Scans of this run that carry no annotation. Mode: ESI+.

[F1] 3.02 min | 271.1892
• 99.073 6
• 125.098 35
• 177.035 26
• 181.049 37
• 182.108 23
• 247.234 23
• 250.071 15
• 250.848 27
• 252.943 27
• 253.253 21
• 255.181 37
• 259.095 10
• 271.191 100

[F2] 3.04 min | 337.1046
• 156.134 30
• 177.115 35
• 201.191 30
• 205.126 30
• 242.980 40
• 243.259 13
• 249.145 27
• 261.048 24
• 273.113 32
• 278.130 32
• 279.189 38
• 291.133 18
• 295.156 34
• 296.164 34
• 303.188 24
• 305.998 23
• 309.028 26
• 314.134 16
• 318.699 30
• 319.285 38
• 335.208 24
• 337.105 100

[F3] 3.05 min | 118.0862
• 101.056 4
• 118.087 100

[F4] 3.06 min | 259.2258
• 75.000 44
• 76.073 7
• 85.107 31
• 103.075 27
• 109.102 43
• 163.151 53
• 183.176 100
• 184.171 40
• 189.128 41
• 191.129 31
• 199.090 27
• 200.076 14
• 200.816 13
• 201.179 35
• 212.906 67
• 216.071 33
• 219.056 96
• 219.198 35
• 228.146 47
• 237.057 38
• 242.215 53

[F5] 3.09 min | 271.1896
• 105.066 31
• 107.068 26
• 121.100 36
• 163.149 38
• 172.951 42
• 177.954 38
• 181.148 33
• 187.026 14
• 215.035 40
• 224.897 31
• 229.212 66
• 229.238 40
• 237.054 32
• 237.094 38
• 240.159 46
• 245.203 31
• 253.181 34
• 255.179 21
• 271.190 100

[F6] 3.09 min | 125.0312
• 90.018 75
• 96.046 46
• 97.099 68
• 106.996 63
• 112.035 25
• 113.037 100

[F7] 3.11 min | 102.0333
• 79.019 38
• 82.021 100
• 84.958 75
• 88.001 85
• 88.022 72
• 89.019 93
• 98.039 17

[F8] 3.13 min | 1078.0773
• 157.083 100
• 158.086 15
• 285.858 9
• 293.172 5
• 309.203 14
• 428.156 8
• 630.730 9
• 635.693 5
• 669.076 7
• 708.135 6
• 745.760 4
• 768.108 12
• 838.805 7
• 847.944 8
• 868.221 7
• 888.833 5
• 932.990 11
• 935.105 7
• 939.097 6
• 943.959 7
• 983.217 5
• 1074.633 8

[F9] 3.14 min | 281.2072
• 111.888 36
• 115.077 40
• 121.032 27
• 121.098 33
• 125.036 34
• 153.069 24
• 154.076 23
• 167.142 32
• 182.975 30
• 192.040 19
• 233.037 29
• 239.201 32
• 241.053 36
• 247.259 25
• 255.019 7
• 256.886 34
• 265.250 39
• 281.207 100

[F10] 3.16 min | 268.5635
• 117.093 20
• 121.027 100
• 122.027 25
• 131.008 29
• 153.061 23
• 154.074 30
• 176.986 22
• 177.014 21
• 191.008 26
• 192.004 20
• 199.042 25
• 200.160 21
• 209.013 23
• 210.016 19
• 233.007 20
• 233.070 21
• 236.996 31
• 238.962 20
• 251.173 25
• 257.063 27
• 260.056 25
• 266.063 29

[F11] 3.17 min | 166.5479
• 89.938 32
• 97.968 32
• 121.028 100
• 122.032 31
• 124.084 37
• 125.956 26
• 130.963 28
• 139.017 33
• 145.038 27
• 146.038 21
• 151.012 41
• 151.095 30
• 155.039 29
• 156.159 9
• 157.024 19
• 157.042 22
• 160.819 23

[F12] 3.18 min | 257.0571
• 95.084 65
• 120.881 51
• 121.028 100
• 142.075 41
• 172.189 47
• 179.187 58
• 183.177 39
• 185.046 43
• 187.178 15
• 201.179 35
• 210.985 28
• 213.165 36
• 215.108 44
• 239.149 34
• 247.084 27
• 257.058 35

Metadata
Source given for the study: Homo sapiens
MS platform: maXis
Preparation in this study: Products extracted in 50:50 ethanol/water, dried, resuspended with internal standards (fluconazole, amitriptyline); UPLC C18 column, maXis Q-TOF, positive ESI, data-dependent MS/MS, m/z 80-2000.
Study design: Personal beauty products brought in by volunteers were analysed by LC-MS/MS to catalogue ingredients that later appear on skin. The products were sampled before the study (T0) and when volunteers returned to their normal routine (weeks 7-9). Each run is one product from one volunteer.
Method: UPLC-Q-TOF maXis positive mode
Material: personal beauty product
Project: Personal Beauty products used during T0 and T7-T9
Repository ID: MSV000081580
